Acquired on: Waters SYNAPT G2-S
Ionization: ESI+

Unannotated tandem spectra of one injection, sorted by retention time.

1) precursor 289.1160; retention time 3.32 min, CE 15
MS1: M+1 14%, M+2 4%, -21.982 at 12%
mass/charge;intensity
105.0584;264
106.0345;149
109.0332;135
123.0981;135
124.0504;135
126.9700;139
129.0696;231
156.0834;192
158.0462;207
163.0080;134
173.0252;154
183.0934;139
185.0988;293
191.0730;154
193.0518;173
201.1028;495
202.0468;159
203.1116;154
207.0771;189
214.0297;164
216.1232;144
241.0982;207
244.0964;173
244.1272;135
245.1142;240
247.1024;171
247.1093;171
289.1155;1000

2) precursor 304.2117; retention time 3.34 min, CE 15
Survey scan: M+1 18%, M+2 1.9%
mass/charge;intensity
118.0634;604
121.9928;566
134.0391;623
143.0886;566
160.0045;642
166.9158;773
169.0653;585
178.0233;773
189.0912;642
193.0463;736
195.0712;868
200.8877;773
207.8782;1000
209.8722;936
209.8773;800
210.1693;547
218.9994;736
220.0449;698
221.2743;812
223.0251;981
223.0365;623
228.1353;642
242.1186;642
243.0838;604
244.0797;604
248.1066;849
277.2311;604
286.1155;812

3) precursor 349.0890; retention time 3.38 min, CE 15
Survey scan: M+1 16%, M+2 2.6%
mass/charge;intensity
107.0864;288
107.1222;235
119.0853;288
119.8359;373
129.8439;261
130.0680;483
137.0601;405
141.8409;392
144.9667;288
145.0288;1000
145.0783;431
146.1503;333
147.0477;248
161.1440;261
170.0604;274
175.0220;268
177.0558;915
179.0973;301
182.0599;229
184.0993;242
184.9464;333
203.1443;242
233.1205;222
237.0475;471
304.6975;281
312.6612;261
324.8174;307
337.1330;327

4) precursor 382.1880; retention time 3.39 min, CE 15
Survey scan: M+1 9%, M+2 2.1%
mass/charge;intensity
117.0703;311
128.9493;242
131.9547;242
150.0926;333
152.9870;235
164.0728;523
165.0515;242
170.0290;235
187.0473;354
187.9891;348
189.8993;250
191.0945;250
202.1302;303
206.1176;508
207.0960;629
209.0271;250
209.0808;644
209.1148;277
215.0425;280
236.0360;242
254.1933;326
262.2847;318
266.8119;515
267.2604;348
284.0284;379
347.1141;280
363.0893;629
382.1920;1000

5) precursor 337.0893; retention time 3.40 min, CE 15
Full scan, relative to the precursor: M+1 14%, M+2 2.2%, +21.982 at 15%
mass/charge;intensity
103.0563;840
125.9784;333
134.0594;667
136.9879;373
145.0035;427
146.0880;626
154.0111;347
154.9836;560
157.1866;413
173.9669;347
175.0063;1000
175.1103;440
177.0231;626
188.1085;347
190.0217;387
211.0606;707
219.0303;387
221.8347;347
240.0626;413
247.0902;363
248.9461;360
266.0812;453
267.0154;440
275.1049;373
281.1077;373
295.1333;360
306.0789;493
309.1237;387

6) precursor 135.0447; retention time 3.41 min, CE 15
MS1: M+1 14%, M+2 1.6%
mass/charge;intensity
109.1020;1000

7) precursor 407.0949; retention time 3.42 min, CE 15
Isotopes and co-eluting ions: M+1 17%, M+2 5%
mass/charge;intensity
119.1173;524
130.0798;476
144.0142;533
146.0746;314
161.0609;371
163.0163;400
186.0912;428
199.9795;543
204.0512;305
205.0522;305
209.0524;400
215.7488;257
224.0171;324
226.1162;286
232.0949;343
234.1239;1000
235.1694;829
250.1190;409
259.0936;305
276.1190;428
282.0271;371
283.7816;305
287.1326;267
294.1779;276
311.1963;276
345.2089;343
364.2326;438
367.0717;371

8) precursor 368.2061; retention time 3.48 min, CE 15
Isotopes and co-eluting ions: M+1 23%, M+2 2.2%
mass/charge;intensity
105.0717;652
118.9721;476
147.0661;493
147.0806;623
161.0957;696
166.0576;464
174.0008;536
175.0048;478
178.1243;493
180.0835;493
181.0046;507
191.0045;1000
194.1168;464
195.0406;739
195.0707;697
209.0587;536
220.9482;478
223.9620;464
231.9780;493
236.0457;464
248.0468;696
253.1972;522
267.0447;464
288.0564;580
291.8422;565
306.0996;565
306.1221;536
331.3947;536

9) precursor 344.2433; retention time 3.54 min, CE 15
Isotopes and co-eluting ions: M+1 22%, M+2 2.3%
mass/charge;intensity
107.0494;292
125.0261;556
129.0717;218
143.0860;500
153.1307;282
155.0873;817
162.0158;296
162.0515;324
165.0126;225
168.9971;225
170.0621;430
174.9696;232
184.0858;310
195.0829;239
195.1186;493
202.0177;1000
204.0651;472
209.0650;260
210.0157;296
214.0845;260
214.1000;408
218.1162;225
219.1830;218
221.0865;218
244.0693;401
265.9767;367
330.1345;232
344.2411;394

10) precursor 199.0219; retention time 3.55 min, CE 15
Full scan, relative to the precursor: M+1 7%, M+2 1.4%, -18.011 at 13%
mass/charge;intensity
113.0404;1000
115.0578;797
120.0470;352
127.0572;352
128.0627;927
128.1331;278
132.0585;278
136.1194;460
145.0620;323
145.0655;822
146.8272;593
152.0620;352
156.0692;389
156.9723;278
164.0140;427
172.0739;500
174.0952;352
175.0220;497
175.0781;315
183.0673;371
189.0257;556

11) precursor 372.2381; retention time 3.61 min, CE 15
mass/charge;intensity
134.0988;492
135.1144;642
141.0187;448
145.0033;463
145.9128;627
152.9894;597
157.0045;507
165.0484;672
179.1187;537
180.9478;418
181.0529;463
186.0153;1000
206.0171;672
208.9543;806
216.0985;687
221.0865;418
230.0009;492
230.1168;448
236.0963;612
243.0642;492
245.0374;463
275.1083;433
292.9781;672
312.0081;702
331.0484;627
335.1848;463
356.0780;716
372.2400;821

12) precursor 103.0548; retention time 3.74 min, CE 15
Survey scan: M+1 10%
mass/charge;intensity
102.0448;919
103.0529;1000
103.0578;281

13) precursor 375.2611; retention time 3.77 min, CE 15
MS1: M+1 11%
mass/charge;intensity
101.0551;467
116.0720;637
118.9215;385
119.0866;449
132.9110;368
148.1513;583
158.1168;1000
158.1231;391
166.8316;350
174.8795;395
184.9193;449
203.0768;413
208.9872;350
229.0206;655
243.1161;467
252.1413;512
288.1519;440
293.0614;404
302.3739;449
311.7046;359
315.1587;682
316.3817;368
323.1314;350
323.7805;368
344.2899;341
351.0459;404
362.9512;341
369.4312;440

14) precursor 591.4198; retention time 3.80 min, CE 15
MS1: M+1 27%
mass/charge;intensity
156.1402;461
160.9877;363
195.9756;559
196.9159;363
206.0547;363
209.0508;391
219.0743;377
263.0344;475
263.1765;713
284.3271;377
329.0336;475
337.1122;447
371.1822;475
383.1986;405
388.8777;657
390.0960;391
400.9707;447
401.0280;671
417.1625;517
434.3191;713
445.1453;405
473.0746;475
495.1785;377
515.1825;377
519.1882;517
572.9722;601
591.4119;1000
591.4231;717

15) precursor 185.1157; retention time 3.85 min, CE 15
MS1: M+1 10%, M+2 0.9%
mass/charge;intensity
102.8945;380
114.9488;846
120.0809;423
123.0661;481
129.0685;383
130.0661;539
130.9574;519
133.9916;481
135.0406;749
139.1767;692
141.0696;789
148.0180;269
149.9068;750
153.0686;615
156.0804;365
157.0680;346
157.8218;327
158.1062;365
161.1178;289
164.1933;481
167.0827;385
169.9384;385
174.0030;827
180.9533;1000

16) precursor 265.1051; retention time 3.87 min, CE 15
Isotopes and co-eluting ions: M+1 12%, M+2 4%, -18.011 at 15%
mass/charge;intensity
105.0673;521
120.0473;278
128.0658;355
130.9100;333
133.9119;533
136.0405;297
138.0387;378
141.0559;400
147.0848;367
149.9774;311
152.9271;667
154.0192;378
156.8893;444
165.0234;411
166.0777;289
167.9165;333
172.9887;478
179.0175;1000
180.0220;278
180.0876;389
183.0344;355
186.9701;344
198.9295;683
199.0942;311
205.9974;444
210.0997;333
223.0638;288
226.1662;278

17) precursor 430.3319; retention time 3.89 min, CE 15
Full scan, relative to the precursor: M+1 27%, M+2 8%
mass/charge;intensity
110.9750;158
126.9702;154
133.1020;121
142.0790;141
143.0890;129
151.0745;212
155.9875;133
157.0487;183
160.9949;134
168.9222;158
177.0620;167
179.9989;316
190.0910;121
191.1193;187
250.0039;316
255.1548;137
256.1682;121
263.1660;137
270.0464;133
278.0992;137
285.7992;125
346.0881;125
352.3394;150
371.1531;133
386.1731;179
407.1837;141
409.9861;141
430.3332;1000

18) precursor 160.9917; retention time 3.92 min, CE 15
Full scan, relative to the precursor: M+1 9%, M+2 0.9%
mass/charge;intensity
105.0662;967
118.0134;633
133.0681;533
141.0698;700
145.0536;1000
153.0173;600

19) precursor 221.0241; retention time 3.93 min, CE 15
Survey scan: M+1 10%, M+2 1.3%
mass/charge;intensity
103.0549;219
103.9681;179
109.0997;113
115.0537;136
117.0014;483
125.0255;144
128.0651;212
129.0684;121
132.9030;150
139.0066;265
139.0103;272
141.0750;264
146.0611;181
148.9629;340
150.0712;136
160.9943;1000
161.1021;166
163.9691;174
164.0729;159
165.0153;425
173.0257;151
176.0676;128
179.0007;227
181.0528;128
185.0610;136
185.1338;212
192.1499;128
195.1505;181

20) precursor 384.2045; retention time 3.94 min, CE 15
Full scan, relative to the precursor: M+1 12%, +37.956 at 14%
mass/charge;intensity
131.0039;488
144.0813;240
148.0061;217
160.9889;776
164.0647;256
172.1040;202
191.0838;224
204.9960;194
208.0003;209
211.0639;194
214.2033;287
218.0498;372
225.9970;248
240.1978;202
243.0311;194
250.0556;240
258.0361;217
276.8386;202
297.1390;240
300.0119;271
318.1303;194
323.0514;318
327.1110;323
345.9481;225
347.0135;860
349.1216;225
367.0969;264
384.2007;1000

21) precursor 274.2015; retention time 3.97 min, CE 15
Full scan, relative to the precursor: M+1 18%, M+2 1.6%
mass/charge;intensity
103.0540;1000
105.0336;943
129.0796;179
131.0518;621
142.0787;369
145.0711;338
148.0061;220
149.9072;451
149.9767;490
150.9151;300
157.0783;185
160.9917;261
163.0409;210
165.0031;185
176.9612;880
176.9673;579
177.9663;215
191.9872;554
194.9745;245
197.9847;164
198.9867;251
201.8662;174
210.1156;169
215.1221;185
229.0971;251
232.1435;172
234.9496;169
242.9184;210

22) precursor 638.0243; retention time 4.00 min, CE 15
mass/charge;intensity
114.0919;181
117.0659;331
142.1075;247
145.0630;492
158.0909;205
159.1152;349
175.1182;179
183.1494;181
186.0853;196
192.1107;207
228.1299;178
244.0964;285
285.1582;376
313.1478;292
338.1447;194
443.2704;170
486.2970;200
543.3301;323
544.3251;263
558.3011;363
562.0427;191
569.8612;228
584.6699;212
613.3730;1000
613.8741;170
622.3494;170
632.3495;238
632.6909;405

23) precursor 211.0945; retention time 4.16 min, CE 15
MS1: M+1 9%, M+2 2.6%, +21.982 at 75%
mass/charge;intensity
107.0855;271
108.0908;194
108.9623;694
109.0517;354
109.0805;174
111.8910;174
126.9709;542
135.1184;326
138.0027;181
138.9698;181
141.0694;519
142.0782;368
152.0678;153
153.0703;1000
154.0245;146
154.0734;138
165.0710;250
167.0792;139
168.0941;222
169.1051;674
170.9969;201
171.0815;125
178.0778;354
180.0220;125
193.1042;132
195.0824;333
209.0935;125
211.0956;188

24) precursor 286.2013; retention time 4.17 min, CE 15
mass/charge;intensity
110.9765;660
112.9918;440
114.0467;620
117.0689;560
124.0602;616
142.0811;460
143.0861;440
145.0694;940
148.9259;1000
150.9833;540
153.0731;460
157.0996;420
159.0760;720
163.8898;940
166.0725;640
166.1278;620
171.9956;680
176.9563;980
181.0674;640
193.0768;600
198.0945;580
209.8718;780
227.1035;480
245.0839;680
248.1171;520
269.0786;580
269.2223;580
279.0810;480

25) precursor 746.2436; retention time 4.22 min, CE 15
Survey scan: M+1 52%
mass/charge;intensity
130.0680;376
168.1519;425
185.9618;483
209.0628;442
224.0492;448
225.0508;352
267.0677;687
281.1040;335
284.0684;451
292.0739;357
292.0819;387
297.6911;393
309.0885;368
315.1270;425
326.0755;553
382.0692;352
385.1203;434
400.0920;358
401.0847;1000
401.0980;322
402.0881;401
427.3161;434
509.1779;311
516.4783;417
579.1291;507
635.3462;523
701.4055;450
744.4004;344

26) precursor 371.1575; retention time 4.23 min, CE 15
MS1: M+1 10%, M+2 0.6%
mass/charge;intensity
107.0850;438
136.9924;925
140.9896;788
147.0502;425
149.1308;625
153.9807;512
154.0201;775
160.0801;425
180.0182;488
180.0718;540
183.0190;425
193.1167;405
194.1233;473
194.1299;478
196.9530;488
197.0572;412
217.0324;450
224.0644;588
225.0363;462
235.1316;738
249.8322;662
258.0045;488
280.0900;1000
289.0739;438
291.1220;488
295.0852;438
315.1350;488
371.1581;465

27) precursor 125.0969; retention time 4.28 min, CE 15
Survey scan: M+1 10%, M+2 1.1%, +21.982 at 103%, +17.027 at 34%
mass/charge;intensity
103.0530;1000

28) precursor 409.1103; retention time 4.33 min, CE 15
mass/charge;intensity
140.1516;359
149.0865;511
166.0992;348
171.0625;946
174.8717;370
179.0374;391
201.0533;457
214.0652;457
224.2587;370
226.1180;359
233.0800;723
233.1174;835
233.1549;734
236.1985;772
246.8261;413
252.9247;522
257.1422;457
288.8293;413
291.7897;370
307.0129;522
329.7375;359
333.0956;370
339.3690;446
340.8572;370
357.1203;1000
369.0784;761
391.3580;511
398.8646;457

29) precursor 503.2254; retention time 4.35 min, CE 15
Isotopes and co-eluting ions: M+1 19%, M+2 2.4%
mass/charge;intensity
105.0718;789
110.9737;731
128.0626;588
155.9891;674
169.0522;875
184.9790;473
190.8228;746
191.0765;932
200.8157;574
236.0979;646
248.9369;445
269.1112;502
274.0424;688
289.0756;502
289.1117;860
304.0377;502
309.1087;1000
322.0440;531
327.1590;545
331.1677;516
347.1035;531
351.2098;617
353.9779;516
384.9933;473
386.1191;473
386.3737;445
445.1497;856
472.5737;488

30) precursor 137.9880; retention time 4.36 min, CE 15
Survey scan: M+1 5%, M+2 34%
mass/charge;intensity
121.0768;1000
